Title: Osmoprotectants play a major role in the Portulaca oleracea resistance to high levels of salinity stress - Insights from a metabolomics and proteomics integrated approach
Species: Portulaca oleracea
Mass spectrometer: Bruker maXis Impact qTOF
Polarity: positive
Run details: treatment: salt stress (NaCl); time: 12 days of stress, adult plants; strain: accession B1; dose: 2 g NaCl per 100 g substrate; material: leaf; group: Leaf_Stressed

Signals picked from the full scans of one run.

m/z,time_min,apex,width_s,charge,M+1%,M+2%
116.0,13.25,1.1e3,2,-,-,-
264.0,13.26,1.8e3,2,-,-,-
158.2,13.30,1.6e3,8,-,-,-
100.1,13.31,1.8e3,4,-,-,-
116.0,13.31,2.1e3,5,-,-,-
287.1,13.31,1.5e3,2,-,-,-
149.0,13.32,1.6e3,9,-,-,-
132.0,13.33,1.2e3,3,-,-,-
194.1,13.34,2.7e3,24,-,-,-
105.0,13.35,1.8e3,30,-,-,-
111.0,13.36,1.7e3,3,-,-,-
203.0,13.36,1.4e3,9,-,-,-
225.1,13.40,1.5e3,16,-,-,-
160.0,13.42,1.6e3,11,-,-,-
144.0,13.45,1.7e3,4,-,-,-
158.2,13.45,1.5e3,6,-,-,-
371.3,13.47,2.7e3,4,-,-,-
694.4,13.47,2.5e3,4,-,-,-
111.0,13.47,1.5e3,5,-,-,-
353.3,13.48,2.2e3,3,-,-,-
179.1,13.48,1.7e3,2,-,-,-
186.0,13.49,1.6e3,6,-,-,-
149.0,13.51,1.5e3,7,-,-,-
158.2,13.55,1.7e3,8,-,-,-
256.9,13.56,1.4e3,3,-,-,-
243.9,13.56,1.7e3,16,-,-,-
225.1,13.59,1.8e3,9,-,-,-
304.3,13.59,2.2e3,6,-,-,-
394.1,13.62,2.7e3,5,-,-,-
538.0,13.62,2.6e3,4,-,-,-
345.1,13.62,2.2e3,4,-,-,-
282.0,13.62,1.8e3,2,-,-,-
264.0,13.62,1.8e3,4,-,-,-
119.1,13.66,1.1e3,2,-,-,-
256.3,13.67,2.2e3,6,-,-,-
105.0,13.69,1.6e3,6,-,-,-
256.3,13.70,2.1e3,4,-,-,-
149.0,13.72,1.3e3,3,-,-,-
256.3,13.78,1.3e3,3,-,-,-
149.0,13.79,1.1e3,4,-,-,-
124.1,13.87,1.4e3,3,-,-,-
209.2,13.89,1.4e3,2,-,-,-
112.0,13.90,1.6e3,3,-,-,-
225.1,13.90,1.3e3,11,-,-,-
86.5,13.91,1.3e3,2,-,-,-
158.2,13.91,1.3e3,3,-,-,-
263.9,13.92,1.4e3,4,-,-,-
256.9,13.95,2.6e3,19,-,-,-
453.2,13.96,2.1e3,26,-,-,-
185.0,13.96,1.2e3,6,-,-,-
225.1,14.00,1.5e3,5,-,-,-
134.0,14.00,1.4e3,5,-,-,-
99.0,14.02,1.3e3,3,-,-,-
323.1,14.02,1.2e3,5,-,-,-
245.9,14.02,1.4e3,7,-,-,-
134.0,14.03,1.4e3,5,-,-,-
158.2,14.05,1.5e3,15,-,-,-
452.2,14.08,1.1e3,3,-,-,-
233.9,14.08,2.5e3,14,-,-,-
263.9,14.09,2.0e3,13,-,-,-
215.9,14.10,1.6e3,6,-,-,-
259.9,14.10,1.2e3,3,-,-,-
86.5,14.11,1.7e3,8,-,-,-
112.0,14.12,1.3e3,3,-,-,-
162.0,14.12,2.0e3,36,-,-,-
284.9,14.12,2.0e3,13,-,-,-
149.0,14.12,1.8e3,8,-,-,-
109.0,14.13,1.2e3,4,-,-,-
117.0,14.15,1.5e3,2,-,-,-
225.1,14.16,1.5e3,2,-,-,-
561.0,14.17,1.5e3,5,-,-,-
353.3,14.18,2.7e3,4,-,-,-
463.1,14.18,1.9e3,6,-,-,-
397.1,14.18,1.5e3,5,-,-,-
497.3,14.20,1.6e3,4,-,-,-
458.1,14.20,1.7e3,5,-,-,-
124.1,14.20,1.4e3,3,-,-,-
331.0,14.21,1.9e3,6,-,-,-
349.0,14.21,1.7e3,6,-,-,-
326.0,14.21,2.0e3,5,-,-,-
193.0,14.22,2.9e3,7,-,-,-
361.1,14.22,2.7e3,6,-,-,-
742.2,14.22,2.5e3,4,-,-,-
721.2,14.22,2.4e3,5,-,-,-
340.2,14.22,2.2e3,5,-,-,-
241.1,14.22,2.1e3,5,-,-,-
481.1,14.22,2.1e3,7,-,-,-
539.0,14.22,1.9e3,6,-,-,-
667.3,14.22,1.5e3,2,-,-,-
699.2,14.22,1.5e3,3,-,-,-
657.2,14.22,1.3e3,3,-,-,-
801.1,14.22,1.5e3,3,-,-,-
113.1,14.23,2.1e3,6,-,-,-
149.0,14.23,1.9e3,6,-,-,-
101.1,14.23,1.1e3,4,-,-,-
367.1,14.24,1.3e3,2,-,-,-
540.0,14.25,2.3e3,8,-,-,-
117.5,14.26,1.0e3,3,-,-,-
86.5,14.28,1.7e3,9,-,-,-
225.1,14.28,1.8e3,2,-,-,-
183.0,14.30,1.6e3,3,-,-,-
139.0,14.30,1.5e3,3,-,-,-
399.4,14.30,1.8e3,2,-,-,-
134.0,14.32,1.6e3,5,-,-,-
258.9,14.32,1.3e3,4,-,-,-
101.1,14.33,1.1e3,2,-,-,-
280.3,14.34,2.3e3,10,-,-,-
99.0,14.35,1.9e3,8,-,-,-
201.0,14.36,1.4e3,7,-,-,-
141.1,14.38,1.5e3,4,-,-,-
149.0,14.39,2.4e3,11,-,-,-
134.0,14.39,1.5e3,4,-,-,-
117.0,14.40,2.1e3,37,-,-,-
100.0,14.40,1.5e3,5,-,-,-
215.9,14.40,2.1e3,16,-,-,-
452.2,14.40,1.4e3,3,-,-,-
225.1,14.42,1.3e3,3,-,-,-
134.0,14.42,2.1e3,3,-,-,-
97.5,14.43,2.1e3,14,-,-,-
453.2,14.43,1.9e3,17,-,-,-
273.1,14.43,1.2e3,2,-,-,-
79.0,14.45,1.7e3,14,-,-,-
479.2,14.45,1.8e3,36,-,-,-
141.1,14.46,1.8e3,4,-,-,-
262.9,14.46,1.1e3,4,-,-,-
109.0,14.47,1.9e3,25,-,-,-
133.9,14.47,1.7e3,7,-,-,-
122.0,14.48,1.3e3,3,-,-,-
162.0,14.48,2.6e3,49,-,-,-
556.4,14.48,1.4e3,6,-,-,-
235.9,14.48,1.3e3,3,-,-,-
100.0,14.51,1.7e3,9,-,-,-
101.5,14.51,1.1e3,3,-,-,-
443.2,14.51,2.1e3,4,-,-,-
134.0,14.52,1.9e3,5,-,-,-
286.9,14.52,1.8e3,6,-,-,-
282.3,14.53,1.6e3,13,-,-,-
263.9,14.53,2.8e3,39,-,-,-
327.1,14.54,2.8e3,4,-,-,-
141.1,14.54,1.3e3,6,-,-,-
235.9,14.55,1.7e3,13,-,-,-
112.0,14.57,1.8e3,32,-,-,-
97.5,14.58,1.8e3,6,-,-,-
79.0,14.59,1.7e3,6,-,-,-
117.5,14.60,1.6e3,7,-,-,-
134.0,14.60,1.4e3,3,-,-,-
296.3,14.61,2.4e3,11,-,-,-
88.5,14.61,1.4e3,2,-,-,-
279.2,14.61,1.3e3,2,-,-,-
149.0,14.62,2.3e3,8,-,-,-
133.9,14.63,1.8e3,14,-,-,-
394.1,14.63,1.5e3,2,-,-,-
258.9,14.64,1.3e3,5,-,-,-
215.9,14.65,1.5e3,5,-,-,-
99.0,14.66,1.9e3,19,-,-,-
96.0,14.66,1.7e3,2,-,-,-
122.0,14.66,1.5e3,4,-,-,-
139.0,14.68,1.4e3,6,-,-,-
140.0,14.69,1.3e3,3,-,-,-
100.0,14.69,1.5e3,3,-,-,-
117.5,14.70,1.4e3,4,-,-,-
134.0,14.71,1.4e3,4,-,-,-
471.2,14.71,1.8e3,6,-,-,-
141.1,14.71,1.6e3,11,-,-,-
284.3,14.72,2.7e3,18,-,-,-
121.1,14.72,2.2e3,18,-,-,-
79.0,14.72,1.7e3,11,-,-,-
235.2,14.73,2.0e3,4,-,-,-
245.9,14.73,2.4e3,49,-,-,-
97.5,14.74,1.6e3,10,-,-,-
183.0,14.74,1.7e3,32,-,-,-
309.1,14.76,1.3e3,6,-,-,-
522.6,14.76,1.3e3,2,-,-,-
457.3,14.77,2.0e3,4,-,-,-
134.0,14.77,1.4e3,5,-,-,-
258.9,14.77,1.2e3,4,-,-,-
139.0,14.77,1.0e3,3,-,-,-
201.0,14.79,2.4e3,38,-,-,-
296.3,14.79,1.5e3,8,-,-,-
235.9,14.79,1.4e3,3,-,-,-
100.0,14.79,1.5e3,5,-,-,-
550.6,14.79,1.3e3,2,-,-,-
281.2,14.81,1.6e3,4,-,-,-
185.0,14.82,1.6e3,2,-,-,-
124.1,14.83,2.7e3,29,-,-,-
109.0,14.83,1.3e3,6,-,-,-
395.2,14.83,2.6e3,6,-,-,-
614.4,14.83,1.2e3,2,-,-,-
312.4,14.84,1.9e3,14,-,-,-
110.5,14.84,1.1e3,1,-,-,-
321.3,14.85,1.7e3,11,-,-,-
79.0,14.86,1.5e3,3,-,-,-
134.0,14.86,1.3e3,3,-,-,-
313.2,14.88,2.6e3,5,-,-,-
365.1,14.88,2.6e3,6,-,-,-
286.9,14.88,1.4e3,2,-,-,-
291.3,14.89,1.3e3,4,-,-,-
399.3,14.90,1.5e3,2,-,-,-
357.3,14.91,2.6e3,4,-,-,-
99.0,14.91,1.6e3,8,-,-,-
